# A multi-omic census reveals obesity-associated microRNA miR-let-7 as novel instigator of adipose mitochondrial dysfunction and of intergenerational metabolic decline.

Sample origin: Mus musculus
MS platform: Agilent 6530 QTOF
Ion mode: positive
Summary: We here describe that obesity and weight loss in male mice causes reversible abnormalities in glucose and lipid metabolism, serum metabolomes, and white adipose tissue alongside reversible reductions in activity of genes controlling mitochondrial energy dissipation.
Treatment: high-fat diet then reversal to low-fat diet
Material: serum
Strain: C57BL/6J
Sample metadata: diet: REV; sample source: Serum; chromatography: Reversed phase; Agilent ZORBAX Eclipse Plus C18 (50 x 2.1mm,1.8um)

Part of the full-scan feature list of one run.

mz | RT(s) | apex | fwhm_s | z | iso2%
999.693 | 529 | 7.1e2 | 20 | - | -
342.378 | 530 | 1.4e3 | 3 | - | -
100.184 | 530 | 7.3e2 | 7 | - | -
100.157 | 530 | 1.4e3 | 10 | - | -
426.312 | 530 | 1.1e3 | 8 | - | -
304.296 | 530 | 7.8e2 | 3 | - | -
229.273 | 530 | 7.1e2 | 7 | - | -
393.295 | 530 | 6.8e2 | 8 | - | -
434.197 | 531 | 7.5e2 | 11 | - | -
118.123 | 531 | 7.3e2 | 3 | - | -
328.388 | 531 | 6.7e2 | 8 | - | -
217.106 | 531 | 1.4e3 | 7 | - | -
452.519 | 531 | 1.1e3 | 3 | - | -
468.413 | 531 | 8.4e2 | 5 | - | -
149.124 | 531 | 6.9e2 | 3 | - | -
485.190 | 531 | 1.2e3 | 3 | - | -
147.077 | 531 | 8.9e2 | 4 | - | -
331.210 | 531 | 7.8e2 | 7 | - | -
294.182 | 531 | 6.9e2 | 4 | - | -
360.344 | 532 | 8.6e2 | 3 | - | -
983.715 | 532 | 8.3e2 | 17 | - | -
122.096 | 532 | 1.0e3 | 3 | - | -
349.238 | 532 | 8.2e2 | 3 | - | -
340.359 | 532 | 1.9e3 | 22 | - | -
145.080 | 532 | 1.8e3 | 4 | - | -
405.299 | 532 | 1.6e3 | 25 | - | -
425.215 | 532 | 1.3e3 | 6 | 1 | -
998.693 | 532 | 7.4e2 | 16 | - | -
406.203 | 533 | 1.6e3 | 33 | - | -
403.228 | 533 | 1.2e3 | 2 | - | -
716.554 | 533 | 1.0e3 | 4 | 1 | -
100.182 | 533 | 7.1e2 | 4 | - | -
678.475 | 534 | 8.2e2 | 15 | - | -
229.270 | 534 | 7.2e2 | 2 | - | -
391.289 | 534 | 1.3e3 | 4 | - | -
273.169 | 534 | 1.1e3 | 12 | - | -
672.526 | 535 | 1.5e3 | 3 | 1 | -
227.126 | 535 | 1.5e3 | 26 | - | -
242.925 | 535 | 9.6e2 | 11 | - | -
276.169 | 535 | 9.3e2 | 3 | - | -
271.152 | 535 | 6.7e2 | 5 | - | -
340.357 | 535 | 1.9e3 | 3 | - | -
121.139 | 535 | 1.6e3 | 7 | - | -
263.076 | 535 | 8.2e2 | 4 | - | -
1011.667 | 535 | 6.9e2 | 5 | - | -
722.507 | 535 | 8.5e2 | 9 | - | -
391.285 | 536 | 1.4e3 | 31 | - | -
393.298 | 536 | 9.7e2 | 2 | - | -
435.336 | 536 | 9.6e2 | 13 | - | -
121.169 | 536 | 7.4e2 | 5 | - | -
392.283 | 536 | 6.8e2 | 6 | - | -
628.500 | 536 | 1.4e3 | 4 | 1 | -
147.078 | 536 | 9.5e2 | 4 | - | -
331.208 | 536 | 7.5e2 | 7 | - | -
122.094 | 536 | 1.5e3 | 18 | - | -
443.303 | 537 | 1.6e3 | 3 | - | -
150.027 | 537 | 1.0e3 | 23 | - | -
270.975 | 537 | 8.9e2 | 7 | - | -
448.350 | 537 | 8.2e2 | 24 | - | -
362.928 | 537 | 1.9e3 | 31 | - | -
422.326 | 537 | 1.5e3 | 26 | - | -
261.134 | 537 | 1.0e3 | 17 | - | -
838.832 | 537 | 7.2e2 | 5 | - | -
434.335 | 537 | 4.2e3 | 64 | - | -
584.474 | 537 | 1.9e3 | 4 | - | -
498.902 | 537 | 1.6e3 | 15 | - | -
485.191 | 537 | 1.5e3 | 11 | - | -
480.236 | 537 | 1.4e3 | 22 | - | -
456.309 | 537 | 7.9e2 | 7 | - | -
634.877 | 538 | 1.6e3 | 13 | - | -
471.283 | 538 | 9.2e2 | 5 | - | -
342.373 | 538 | 1.7e3 | 30 | - | -
294.939 | 538 | 1.1e3 | 14 | - | -
678.481 | 538 | 6.7e2 | 6 | - | -
293.173 | 538 | 2.7e3 | 4 | - | -
217.105 | 538 | 1.5e3 | 11 | - | -
458.276 | 538 | 1.5e3 | 5 | - | -
838.841 | 538 | 8.1e2 | 22 | - | -
770.851 | 538 | 8.0e2 | 12 | - | -
722.503 | 538 | 7.0e2 | 5 | - | -
906.819 | 538 | 6.6e2 | 11 | - | -
455.307 | 539 | 2.1e3 | 13 | - | -
458.283 | 539 | 1.4e3 | 3 | - | -
90.935 | 539 | 7.9e2 | 23 | - | -
328.383 | 539 | 7.1e2 | 4 | - | -
545.404 | 539 | 6.6e2 | 3 | - | -
540.446 | 539 | 2.2e3 | 3 | 1 | -
294.183 | 539 | 8.4e2 | 3 | - | -
861.611 | 539 | 8.1e2 | 13 | - | -
999.691 | 539 | 7.8e2 | 4 | 1 | -
195.122 | 539 | 8.1e2 | 10 | - | -
227.124 | 540 | 1.8e3 | 5 | - | -
150.030 | 540 | 8.6e2 | 5 | - | -
501.375 | 540 | 1.0e3 | 4 | - | -
145.113 | 540 | 1.0e3 | 3 | - | -
124.086 | 540 | 9.4e2 | 2 | - | -
456.309 | 540 | 7.3e2 | 3 | - | -
496.420 | 540 | 2.1e3 | 4 | 1 | -
413.323 | 540 | 2.1e3 | 4 | - | -
452.394 | 540 | 2.1e3 | 4 | 1 | -
145.079 | 540 | 1.7e3 | 2 | - | -
121.140 | 540 | 1.5e3 | 5 | - | -
364.344 | 540 | 1.3e3 | 4 | - | -
158.154 | 540 | 9.0e2 | 19 | - | -
435.342 | 540 | 8.8e2 | 4 | - | -
271.149 | 540 | 7.9e2 | 6 | - | -
408.369 | 541 | 1.9e3 | 3 | - | -
369.297 | 541 | 1.8e3 | 5 | - | -
458.351 | 541 | 8.7e2 | 2 | - | -
147.078 | 541 | 9.2e2 | 3 | - | -
257.300 | 541 | 9.0e2 | 3 | - | -
128.152 | 541 | 9.0e2 | 6 | - | -
433.499 | 541 | 6.6e2 | 3 | - | -
145.985 | 541 | 2.6e3 | 62 | - | -
229.273 | 541 | 7.5e2 | 8 | - | -
448.356 | 541 | 6.9e2 | 3 | - | -
999.697 | 542 | 7.5e2 | 5 | - | -
298.345 | 543 | 8.7e2 | 7 | - | -
304.297 | 543 | 7.6e2 | 3 | - | -
873.623 | 543 | 6.6e2 | 3 | - | -
294.179 | 544 | 8.6e2 | 13 | - | -
997.693 | 544 | 1.2e3 | 62 | 1 | -
100.185 | 544 | 8.1e2 | 12 | - | -
405.304 | 544 | 1.6e3 | 6 | - | -
702.865 | 544 | 9.7e2 | 14 | - | -
407.204 | 544 | 8.8e2 | 5 | - | -
114.069 | 545 | 1.0e3 | 2 | - | -
135.002 | 545 | 7.4e2 | 34 | - | -
900.445 | 545 | 6.7e2 | 13 | - | -
485.194 | 545 | 1.3e3 | 10 | - | -
894.491 | 545 | 7.2e2 | 12 | - | -
276.169 | 546 | 9.1e2 | 14 | - | -
383.202 | 546 | 6.8e2 | 9 | - | -
227.128 | 546 | 1.5e3 | 4 | - | -
294.939 | 546 | 9.7e2 | 6 | - | -
121.170 | 547 | 9.4e2 | 4 | - | -
114.065 | 547 | 8.9e2 | 8 | - | -
426.317 | 547 | 7.9e2 | 2 | - | -
228.271 | 547 | 3.4e3 | 2 | - | -
340.362 | 547 | 1.8e3 | 3 | - | -
147.984 | 547 | 1.2e3 | 37 | - | -
263.078 | 547 | 7.2e2 | 14 | - | -
251.048 | 547 | 1.1e3 | 5 | - | -
257.304 | 547 | 9.7e2 | 27 | - | -
124.087 | 547 | 7.3e2 | 5 | - | -
899.440 | 548 | 9.9e2 | 15 | - | -
182.190 | 548 | 1.2e3 | 23 | - | -
145.079 | 549 | 1.9e3 | 9 | - | -
294.181 | 549 | 6.7e2 | 3 | - | -
327.196 | 549 | 1.0e3 | 8 | - | -
435.341 | 549 | 8.4e2 | 5 | - | -
456.313 | 549 | 8.0e2 | 5 | - | -
663.453 | 549 | 1.2e3 | 6 | 1 | -
999.686 | 549 | 8.6e2 | 4 | 1 | -
770.852 | 549 | 8.1e2 | 21 | - | -
284.327 | 550 | 8.1e2 | 4 | - | -
685.431 | 550 | 8.0e2 | 6 | - | -
276.169 | 550 | 7.8e2 | 8 | - | -
974.807 | 550 | 6.8e2 | 6 | - | -
158.154 | 550 | 7.3e2 | 11 | - | -
906.831 | 550 | 6.7e2 | 12 | - | -
143.033 | 550 | 3.6e3 | 69 | - | -
121.140 | 550 | 1.5e3 | 6 | - | -
59.061 | 550 | 1.2e3 | 8 | - | -
678.473 | 551 | 6.9e2 | 9 | - | -
998.695 | 551 | 9.2e2 | 21 | - | -
766.529 | 551 | 8.5e2 | 22 | - | -
304.302 | 551 | 7.7e2 | 4 | - | -
426.316 | 551 | 6.6e2 | 2 | - | -
217.106 | 551 | 1.4e3 | 10 | - | -
150.028 | 551 | 8.6e2 | 5 | - | -
273.170 | 551 | 8.0e2 | 4 | - | -
178.122 | 551 | 7.7e2 | 12 | - | -
122.093 | 552 | 1.4e3 | 11 | - | -
274.273 | 552 | 7.4e2 | 3 | - | -
915.417 | 552 | 6.7e2 | 13 | - | -
443.306 | 552 | 1.4e3 | 8 | - | -
184.984 | 552 | 7.7e2 | 8 | - | -
999.694 | 552 | 7.5e2 | 15 | - | -
459.275 | 553 | 9.6e2 | 5 | - | -
861.612 | 553 | 8.3e2 | 31 | - | -
360.340 | 553 | 6.9e2 | 5 | - | -
722.508 | 553 | 8.0e2 | 20 | 1 | -
284.331 | 553 | 7.8e2 | 6 | - | -
901.423 | 553 | 6.6e2 | 9 | - | -
430.911 | 553 | 1.9e3 | 2 | - | -
229.274 | 553 | 7.7e2 | 9 | - | -
405.302 | 554 | 1.2e3 | 10 | - | -
435.340 | 554 | 9.2e2 | 10 | - | -
426.312 | 554 | 7.2e2 | 2 | - | -
435.331 | 554 | 7.6e2 | 4 | - | -
838.837 | 554 | 6.8e2 | 11 | - | -
145.077 | 554 | 1.9e3 | 2 | - | -
915.409 | 555 | 8.7e2 | 4 | - | -
178.124 | 555 | 8.3e2 | 3 | - | -
65.020 | 555 | 9.4e2 | 4 | - | -
121.172 | 555 | 8.4e2 | 6 | - | -
941.701 | 555 | 6.7e2 | 2 | 1 | -
121.140 | 556 | 1.7e3 | 3 | - | -
480.232 | 556 | 1.3e3 | 8 | - | -
